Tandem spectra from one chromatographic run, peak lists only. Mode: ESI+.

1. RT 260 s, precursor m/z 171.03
strong (>30%): 97.008 120.024 130.008 148.019
medium (5-30%): 78.997

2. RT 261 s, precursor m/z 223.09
strong (>30%): 178.971
medium (5-30%): 166.971 176.981 194.966 199.997
weak (<5%): 163.112 196.982

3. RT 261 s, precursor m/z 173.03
strong (>30%): 122.019 150.014
medium (5-30%): 99.003 132.004

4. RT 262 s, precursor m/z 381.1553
strong (>30%): 145.101 157.101 215.108 229.122 257.117 271.106 299.102 299.131 317.140 345.135 349.139 363.104 363.147 381.159

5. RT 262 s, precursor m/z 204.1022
strong (>30%): 130.065 204.102
medium (5-30%): 75.044

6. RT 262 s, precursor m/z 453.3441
strong (>30%): 209.165 322.249 435.334 453.344
medium (5-30%): 96.081 113.107 114.092 226.192 228.160
weak (<5%): 227.176 321.266 339.276 340.260

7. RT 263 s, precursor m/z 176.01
strong (>30%): 106.992 125.003
medium (5-30%): 97.008 148.019 158.003 176.014
weak (<5%): 78.997 166.029

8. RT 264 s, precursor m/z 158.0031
strong (>30%): 97.008 106.992 125.002
medium (5-30%): 78.997

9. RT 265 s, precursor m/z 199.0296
strong (>30%): 106.992 125.003 158.003
medium (5-30%): 97.008 176.014
weak (<5%): 78.997

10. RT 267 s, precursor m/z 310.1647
strong (>30%): 178.087 238.108
medium (5-30%): 94.065 132.081 143.034 164.071 192.102 206.082 310.165
weak (<5%): 96.081 160.076 181.086 220.097 292.118

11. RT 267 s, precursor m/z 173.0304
strong (>30%): 122.019 150.014
medium (5-30%): 99.003 132.004

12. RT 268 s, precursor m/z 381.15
strong (>30%): 215.107 229.122 257.118 271.133 299.128 317.140 345.135 363.107 363.148 381.154
medium (5-30%): 157.102 211.113 243.139 317.103

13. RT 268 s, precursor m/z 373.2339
strong (>30%): 210.149 337.213
medium (5-30%): 100.112 111.044 128.071 182.154 227.176 228.160 355.224
weak (<5%): 114.091 140.071 245.186

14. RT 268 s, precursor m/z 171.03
strong (>30%): 97.008 120.024 130.008 148.019
medium (5-30%): 78.997
weak (<5%): 102.013

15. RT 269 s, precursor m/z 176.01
strong (>30%): 106.992 125.003
medium (5-30%): 97.008 148.019 158.003 176.014
weak (<5%): 78.997 166.029

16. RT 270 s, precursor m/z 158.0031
strong (>30%): 97.008 106.992 125.002
medium (5-30%): 78.997

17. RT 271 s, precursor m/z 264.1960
strong (>30%): 222.962
medium (5-30%): 119.086 173.006 178.971 240.972 241.105 264.196
weak (<5%): 194.967 235.993

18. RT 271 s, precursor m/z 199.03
strong (>30%): 106.992 125.003 158.003
medium (5-30%): 97.008 176.014
weak (<5%): 78.997

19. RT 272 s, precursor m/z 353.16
strong (>30%): 201.092 215.107 226.009 229.122 243.138 261.112 271.133 289.107 289.144 307.118 317.140 335.113 335.151 353.162

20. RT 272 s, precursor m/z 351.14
strong (>30%): 171.117 173.097 187.112 227.107 241.123 245.116 259.133 269.118 287.128 305.140 315.123 315.160 319.127 333.135

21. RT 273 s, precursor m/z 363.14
strong (>30%): 145.102 157.102 183.118 187.112 229.122 253.123 271.134 299.128 317.141 327.125 327.160 331.129 345.137 345.170

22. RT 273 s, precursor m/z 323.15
strong (>30%): 124.076 145.101 189.091 203.106 217.122 231.100 238.066 259.099 259.134 277.145 287.129 291.133 305.104 305.142

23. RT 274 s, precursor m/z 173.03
strong (>30%): 122.019 150.014
medium (5-30%): 99.003 132.004

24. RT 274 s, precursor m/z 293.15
strong (>30%): 206.082 293.151
medium (5-30%): 122.060 124.076 159.118 160.076 205.099 220.097 223.108 229.122 230.119 248.128 275.137 276.124

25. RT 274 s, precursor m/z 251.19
strong (>30%): 117.091 222.962
medium (5-30%): 178.972 194.967 240.972
weak (<5%): 175.133

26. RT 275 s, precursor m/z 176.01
strong (>30%): 106.992 125.003
medium (5-30%): 97.008 148.019 158.003 176.014
weak (<5%): 78.997 166.029

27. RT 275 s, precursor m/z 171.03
strong (>30%): 97.008 120.024 130.008 148.019
medium (5-30%): 78.997

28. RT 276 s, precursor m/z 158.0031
strong (>30%): 97.008 106.992 125.002
medium (5-30%): 78.997

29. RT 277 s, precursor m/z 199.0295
strong (>30%): 106.992 125.003 158.003
medium (5-30%): 97.008 176.014
weak (<5%): 78.997

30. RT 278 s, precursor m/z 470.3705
strong (>30%): 453.345
medium (5-30%): 100.112 209.165 210.149 226.192 336.229 435.334
weak (<5%): 182.154 326.281

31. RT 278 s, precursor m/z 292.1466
strong (>30%): 222.962 260.139 269.144 278.150 292.149
medium (5-30%): 178.971 240.972 250.956 251.134 283.142
weak (<5%): 133.101 242.128 268.967 274.142

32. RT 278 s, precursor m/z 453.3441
strong (>30%): 435.334 453.345
medium (5-30%): 100.112 182.154 209.165 210.149 226.192 336.229
weak (<5%): 83.086 111.044 128.071 139.087 228.160 326.280

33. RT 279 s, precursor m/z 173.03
strong (>30%): 122.019 150.014
medium (5-30%): 99.003 132.004

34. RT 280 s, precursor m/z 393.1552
strong (>30%): 283.133 317.150 329.140 347.150 357.133 375.147 393.155
medium (5-30%): 241.122 255.138 269.118 287.129 301.144 311.128 361.137

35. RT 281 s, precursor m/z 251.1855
strong (>30%): 178.972 222.962
medium (5-30%): 117.091 240.972
weak (<5%): 194.967

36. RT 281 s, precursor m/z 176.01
strong (>30%): 106.992 125.003
medium (5-30%): 97.008 148.019 158.003 176.014
weak (<5%): 78.997 166.029

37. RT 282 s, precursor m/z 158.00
strong (>30%): 97.008 106.992 125.003
medium (5-30%): 78.997

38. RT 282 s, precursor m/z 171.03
strong (>30%): 97.008 120.024 130.008 148.019
medium (5-30%): 78.997
weak (<5%): 102.013

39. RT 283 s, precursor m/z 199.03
strong (>30%): 106.992 125.003 158.003
medium (5-30%): 97.008 176.014
weak (<5%): 78.997

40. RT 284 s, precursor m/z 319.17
strong (>30%): 269.129 287.139
medium (5-30%): 226.110 240.126 241.135 254.105 301.116
weak (<5%): 119.086 243.081 273.150 301.147

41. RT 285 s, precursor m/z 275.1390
strong (>30%): 242.105 257.129 275.139
medium (5-30%): 212.107 228.090 229.098 229.134
weak (<5%): 210.951 239.119 240.102

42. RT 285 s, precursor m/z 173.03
strong (>30%): 122.019 150.014
medium (5-30%): 99.003 132.004

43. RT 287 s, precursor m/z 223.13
strong (>30%): 178.971
medium (5-30%): 163.112 166.972 176.981 194.966 199.997 205.122 223.133
weak (<5%): 177.128 196.982

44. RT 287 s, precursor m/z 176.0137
strong (>30%): 106.992 125.003
medium (5-30%): 97.008 148.019 158.003 176.014
weak (<5%): 78.997 166.029

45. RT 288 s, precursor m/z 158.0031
strong (>30%): 97.008 106.992 125.002
medium (5-30%): 78.997

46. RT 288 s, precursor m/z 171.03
strong (>30%): 97.008 120.024 130.008 148.019
medium (5-30%): 78.997
weak (<5%): 102.013

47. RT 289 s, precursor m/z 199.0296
strong (>30%): 106.992 125.003 158.003
medium (5-30%): 97.008 176.014
weak (<5%): 78.997

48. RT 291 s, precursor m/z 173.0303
strong (>30%): 122.019 150.014
medium (5-30%): 99.003 132.004

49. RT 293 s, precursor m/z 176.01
strong (>30%): 106.992 125.003
medium (5-30%): 97.008 148.019 158.003 176.014
weak (<5%): 78.997 166.029

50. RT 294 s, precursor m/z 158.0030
strong (>30%): 97.008 106.992 125.002
medium (5-30%): 78.997

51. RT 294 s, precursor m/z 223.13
strong (>30%): 178.971
medium (5-30%): 163.112 166.971 176.981 194.966 199.997 223.131
weak (<5%): 196.982 205.122

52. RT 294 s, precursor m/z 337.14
strong (>30%): 245.092 337.137
medium (5-30%): 217.098 227.082 241.098 259.109 273.149 277.117 287.103 301.143 305.113 319.117 319.156
weak (<5%): 245.115

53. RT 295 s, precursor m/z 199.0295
strong (>30%): 106.992 125.003 158.003
medium (5-30%): 97.008 176.014
weak (<5%): 78.997 148.019

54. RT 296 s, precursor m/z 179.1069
strong (>30%): 133.101 179.106
medium (5-30%): 91.054 93.070 95.049 105.070 107.086 119.086 121.065 123.081 133.065 137.096 151.112 161.096

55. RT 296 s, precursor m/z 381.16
strong (>30%): 89.060 187.112 215.107 229.122 243.139 257.118 271.133 289.144 299.128 303.123 317.139 335.149 345.135 363.145

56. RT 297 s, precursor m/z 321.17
strong (>30%): 167.030 193.045 235.056
medium (5-30%): 99.003 125.019 151.035 182.027 191.050 233.060 234.998 253.066 261.148 303.125 303.160

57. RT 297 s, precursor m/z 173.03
strong (>30%): 122.019 150.014
medium (5-30%): 99.003 132.004

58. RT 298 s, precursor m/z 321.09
strong (>30%): 167.030 193.045 235.056
medium (5-30%): 99.003 125.019 151.035 182.027 191.050 233.061 234.998 253.066
weak (<5%): 165.014 173.039 303.160

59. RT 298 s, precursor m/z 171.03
strong (>30%): 97.008 120.024 130.008 148.019
medium (5-30%): 78.997 83.086
weak (<5%): 102.013 107.086

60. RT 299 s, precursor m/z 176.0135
strong (>30%): 106.992 125.003
medium (5-30%): 97.008 148.019 158.003 176.014
weak (<5%): 78.997 166.029

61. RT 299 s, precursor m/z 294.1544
strong (>30%): 87.044 105.055 155.070 173.081 191.092
medium (5-30%): 259.118

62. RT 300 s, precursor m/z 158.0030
strong (>30%): 97.008 106.992 125.002
medium (5-30%): 78.997

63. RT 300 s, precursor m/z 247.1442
strong (>30%): 202.123 230.118 247.145
medium (5-30%): 174.092 174.128 188.107 212.107
weak (<5%): 148.112 159.117 176.107 187.112 200.095 202.087 218.105

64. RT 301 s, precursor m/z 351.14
strong (>30%): 259.132 287.128 287.164 295.039 305.139 315.160 333.134 351.144
medium (5-30%): 145.101 199.112 227.107 241.122 269.118 333.172

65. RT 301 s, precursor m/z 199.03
strong (>30%): 106.992 125.003 158.003
medium (5-30%): 97.008 176.014
weak (<5%): 78.997

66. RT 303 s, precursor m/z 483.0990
strong (>30%): 325.176 355.187 483.099
medium (5-30%): 100.076 257.113 266.163 281.150 310.152 341.171
weak (<5%): 203.139 251.139 309.144 325.142

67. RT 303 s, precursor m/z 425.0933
strong (>30%): 267.170 297.181 425.094
medium (5-30%): 199.108 283.165
weak (<5%): 95.049 185.094 252.147 267.138 343.154 361.127 379.138 389.163 407.130

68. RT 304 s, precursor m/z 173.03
strong (>30%): 122.019 150.014
medium (5-30%): 99.003 132.004
weak (<5%): 173.030

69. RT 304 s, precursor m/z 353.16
strong (>30%): 173.097 187.113 215.107 229.123 243.138 271.133 289.109 289.144 307.116 307.154 317.139 335.112 335.151 353.159

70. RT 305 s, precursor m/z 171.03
strong (>30%): 97.008 120.024 130.008 148.019
medium (5-30%): 78.997

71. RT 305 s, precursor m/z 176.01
strong (>30%): 106.992 125.003
medium (5-30%): 97.008 148.019 158.003 176.014
weak (<5%): 78.997 166.029

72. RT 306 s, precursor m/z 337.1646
strong (>30%): 157.101 171.117 187.112 199.112 245.117 255.138 273.149 301.143 319.118 319.155 337.164
medium (5-30%): 203.106 227.107 259.132

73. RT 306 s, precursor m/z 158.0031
strong (>30%): 97.008 106.992 125.002
medium (5-30%): 78.997

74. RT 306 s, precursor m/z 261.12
strong (>30%): 187.087 201.103 229.098
medium (5-30%): 75.044 186.079 198.079
weak (<5%): 146.060 185.072 199.087

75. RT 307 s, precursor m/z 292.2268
strong (>30%): 222.962 292.227
medium (5-30%): 240.972 250.956
weak (<5%): 129.091 178.971 194.966 234.185 246.080 251.089 268.966 274.075 274.108 274.149

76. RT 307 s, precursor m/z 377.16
strong (>30%): 313.144 331.155 359.151 377.160
medium (5-30%): 95.049 109.065 166.050 197.133 239.144 253.123 267.138 271.133 285.149 341.139

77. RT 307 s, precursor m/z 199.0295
strong (>30%): 106.992 125.003 158.003
medium (5-30%): 97.008 176.014
weak (<5%): 78.997 148.019

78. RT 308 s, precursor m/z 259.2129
strong (>30%): 114.066 124.076 168.139 200.165 210.160 259.213
medium (5-30%): 84.045 97.101 114.128 136.076 144.044 242.186
weak (<5%): 135.080 231.002

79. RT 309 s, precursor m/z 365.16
strong (>30%): 301.144 319.155 329.139 347.150 365.160
medium (5-30%): 145.102 157.101 171.117 241.122 255.138 273.149 283.133 301.112 305.139

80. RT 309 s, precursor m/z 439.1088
strong (>30%): 281.186 311.196 439.109
medium (5-30%): 213.124 266.163 281.150 297.180 375.141
weak (<5%): 109.065 185.093 251.141 296.173 357.133 421.148

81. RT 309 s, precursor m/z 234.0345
strong (>30%): 211.018 229.029
medium (5-30%): 84.960 97.008 105.034 183.024 201.034 210.951 234.035
weak (<5%): 78.997 185.039 228.963

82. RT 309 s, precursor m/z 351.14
strong (>30%): 287.128 333.134 351.144
medium (5-30%): 157.101 171.117 227.107 241.097 241.123 243.113 287.164 305.139 315.122 319.126 333.171

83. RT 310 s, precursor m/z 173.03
strong (>30%): 122.019 150.014
medium (5-30%): 99.003 132.004
weak (<5%): 173.030

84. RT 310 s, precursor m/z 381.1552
strong (>30%): 119.086 157.102 215.107 229.122 257.118 271.133 289.143 299.128 317.139 335.150 345.134 345.171 363.145 381.151

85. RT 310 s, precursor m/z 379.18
strong (>30%): 297.149 315.123 315.160 343.155 361.126 361.169 379.176
medium (5-30%): 227.108 241.123 255.138 269.151 287.128 333.132 343.117

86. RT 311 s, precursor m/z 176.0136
strong (>30%): 106.992 125.003
medium (5-30%): 97.008 148.019 158.003 176.014
weak (<5%): 78.997 166.029

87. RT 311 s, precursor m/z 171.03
strong (>30%): 97.008 120.024 130.008 148.019
medium (5-30%): 78.997
weak (<5%): 102.013

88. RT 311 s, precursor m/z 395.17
strong (>30%): 109.065 173.096 229.123 243.139 271.133 285.149 289.143 313.143 331.118 331.155 354.093 359.149 377.163 395.173

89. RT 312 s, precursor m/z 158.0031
strong (>30%): 97.008 106.992 125.002
medium (5-30%): 78.997

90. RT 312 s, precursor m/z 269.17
strong (>30%): 89.060
medium (5-30%): 139.076 153.091 181.086 195.138 237.149
weak (<5%): 159.117 163.112 177.128 205.123 222.962

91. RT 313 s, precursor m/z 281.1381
strong (>30%): 111.081 217.123 221.118 235.133 263.128 281.137
medium (5-30%): 107.086 109.101 119.086 133.101 149.096 175.112 203.107 245.117

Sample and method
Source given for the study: Pseudonitzschia
Acquired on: Q-Exactive
Extract: unfiltered
Material: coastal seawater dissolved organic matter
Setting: coastal seawater site
Dataset: Pseudonitzschia Metabolomes
Keywords: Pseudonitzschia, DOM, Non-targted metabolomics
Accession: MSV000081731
